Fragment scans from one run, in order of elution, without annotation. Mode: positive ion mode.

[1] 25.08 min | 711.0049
307.263 Th / 59
309.279 Th / 100
310.283 Th / 25
708.501 Th / 28
708.624 Th / 23
709.479 Th / 32

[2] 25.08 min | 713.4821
307.264 Th / 3
309.279 Th / 2
310.284 Th / 1
713.482 Th / 100

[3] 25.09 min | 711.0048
307.264 Th / 86
308.266 Th / 25
309.280 Th / 100
310.283 Th / 19
708.503 Th / 13
709.478 Th / 30

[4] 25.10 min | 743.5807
137.069 Th / 28
627.535 Th / 7
628.536 Th / 4
713.483 Th / 29
713.986 Th / 8
741.613 Th / 100
743.580 Th / 42

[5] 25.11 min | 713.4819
307.264 Th / 2
308.266 Th / 1
309.279 Th / 3
310.285 Th / 1
713.482 Th / 100

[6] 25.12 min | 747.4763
177.062 Th / 5
467.322 Th / 12
713.480 Th / 100
713.982 Th / 85
714.483 Th / 34
714.987 Th / 11
715.490 Th / 4
745.505 Th / 5

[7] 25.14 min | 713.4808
307.264 Th / 2
308.266 Th / 1
309.280 Th / 3
310.282 Th / 1
713.482 Th / 100

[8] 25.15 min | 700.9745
664.436 Th / 5
664.941 Th / 4
699.463 Th / 13
700.975 Th / 100

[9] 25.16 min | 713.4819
95.086 Th / 1
307.264 Th / 2
308.268 Th / 1
309.280 Th / 2
310.283 Th / 1
713.482 Th / 100

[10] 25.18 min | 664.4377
663.467 Th / 5
664.438 Th / 100

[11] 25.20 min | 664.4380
663.464 Th / 5
664.438 Th / 100

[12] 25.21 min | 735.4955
309.279 Th / 4
700.479 Th / 3
735.495 Th / 100

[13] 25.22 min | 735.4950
307.265 Th / 2
309.280 Th / 2
733.647 Th / 2
735.495 Th / 100

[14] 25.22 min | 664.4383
663.464 Th / 4
664.438 Th / 100

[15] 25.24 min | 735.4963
307.264 Th / 2
309.281 Th / 2
733.646 Th / 1
735.496 Th / 100

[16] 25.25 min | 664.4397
663.465 Th / 4
663.953 Th / 2
664.438 Th / 100
664.939 Th / 75

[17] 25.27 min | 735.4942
307.264 Th / 2
308.268 Th / 1
309.280 Th / 3
310.283 Th / 1
735.495 Th / 100

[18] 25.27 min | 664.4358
663.456 Th / 5
663.956 Th / 2
664.438 Th / 100

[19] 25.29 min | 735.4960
307.265 Th / 2
308.267 Th / 1
309.280 Th / 3
310.283 Th / 1
735.495 Th / 100

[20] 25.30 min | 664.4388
663.457 Th / 9
663.955 Th / 5
664.438 Th / 100
664.939 Th / 72

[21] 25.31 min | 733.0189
307.264 Th / 100
308.267 Th / 18
309.279 Th / 89
310.283 Th / 25
664.436 Th / 19
731.492 Th / 51
733.017 Th / 17

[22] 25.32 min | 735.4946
307.264 Th / 3
309.279 Th / 3
310.283 Th / 1
735.494 Th / 100

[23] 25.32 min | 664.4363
663.457 Th / 9
663.957 Th / 6
664.437 Th / 100

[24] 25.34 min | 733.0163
81.070 Th / 15
307.263 Th / 68
308.267 Th / 19
309.279 Th / 93
310.283 Th / 22
664.435 Th / 18
664.940 Th / 22
730.484 Th / 22
730.983 Th / 19
731.492 Th / 100

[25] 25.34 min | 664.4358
89.060 Th / 2
166.091 Th / 1
664.438 Th / 100

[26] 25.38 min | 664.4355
89.059 Th / 1
664.437 Th / 100

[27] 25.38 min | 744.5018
137.069 Th / 12
628.535 Th / 5
741.612 Th / 12
742.615 Th / 100
744.499 Th / 74

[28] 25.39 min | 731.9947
309.280 Th / 25
664.436 Th / 42
729.514 Th / 56
729.603 Th / 33
730.015 Th / 68
730.486 Th / 25
731.994 Th / 100

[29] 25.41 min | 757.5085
756.506 Th / 3
757.003 Th / 4
757.508 Th / 100
757.617 Th / 10

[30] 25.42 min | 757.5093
756.503 Th / 2
757.508 Th / 100
757.617 Th / 8

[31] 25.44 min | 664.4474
663.464 Th / 2
664.438 Th / 100
664.940 Th / 76

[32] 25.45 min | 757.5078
307.265 Th / 2
309.280 Th / 2
757.508 Th / 100

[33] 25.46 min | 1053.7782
1053.779 Th / 100

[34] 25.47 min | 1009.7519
1009.754 Th / 100

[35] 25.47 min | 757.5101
307.264 Th / 1
309.279 Th / 2
757.508 Th / 100

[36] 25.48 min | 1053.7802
771.523 Th / 3
1053.779 Th / 100

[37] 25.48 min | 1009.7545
727.499 Th / 2
1009.753 Th / 100

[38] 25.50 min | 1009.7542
727.497 Th / 1
1009.754 Th / 100

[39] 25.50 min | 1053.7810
771.523 Th / 3
772.526 Th / 2
843.546 Th / 1
1053.778 Th / 100

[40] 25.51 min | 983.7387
983.737 Th / 100

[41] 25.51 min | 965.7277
965.726 Th / 100

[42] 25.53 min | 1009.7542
727.496 Th / 2
799.520 Th / 1
1009.754 Th / 100

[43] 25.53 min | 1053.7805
771.522 Th / 3
772.525 Th / 2
843.544 Th / 2
1053.779 Th / 100

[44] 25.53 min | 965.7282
763.594 Th / 2
965.727 Th / 100

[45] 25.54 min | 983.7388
763.595 Th / 3
983.738 Th / 100

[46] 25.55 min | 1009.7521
727.496 Th / 2
728.499 Th / 1
799.518 Th / 1
1009.753 Th / 100

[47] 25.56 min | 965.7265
683.468 Th / 1
965.725 Th / 100

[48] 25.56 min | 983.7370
983.737 Th / 100

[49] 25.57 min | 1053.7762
771.524 Th / 3
1053.780 Th / 100

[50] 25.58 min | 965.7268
683.471 Th / 1
965.727 Th / 100

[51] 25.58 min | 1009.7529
727.496 Th / 2
799.519 Th / 1
1009.753 Th / 100

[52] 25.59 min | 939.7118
939.712 Th / 100

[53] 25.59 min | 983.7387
981.702 Th / 4
983.738 Th / 100

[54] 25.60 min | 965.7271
683.471 Th / 1
684.477 Th / 1
965.727 Th / 100

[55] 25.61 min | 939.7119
939.711 Th / 100

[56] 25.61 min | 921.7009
921.699 Th / 100

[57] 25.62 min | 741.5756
137.069 Th / 35
627.532 Th / 11
628.537 Th / 5
741.576 Th / 100

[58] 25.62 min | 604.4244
604.424 Th / 100

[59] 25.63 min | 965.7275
683.472 Th / 1
684.476 Th / 1
755.493 Th / 1
965.728 Th / 100

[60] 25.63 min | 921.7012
921.701 Th / 100

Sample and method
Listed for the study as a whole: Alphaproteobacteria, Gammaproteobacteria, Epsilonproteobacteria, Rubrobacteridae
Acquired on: maXis
Material: bacterial cells
Extract: acetone extract of biomass
Method: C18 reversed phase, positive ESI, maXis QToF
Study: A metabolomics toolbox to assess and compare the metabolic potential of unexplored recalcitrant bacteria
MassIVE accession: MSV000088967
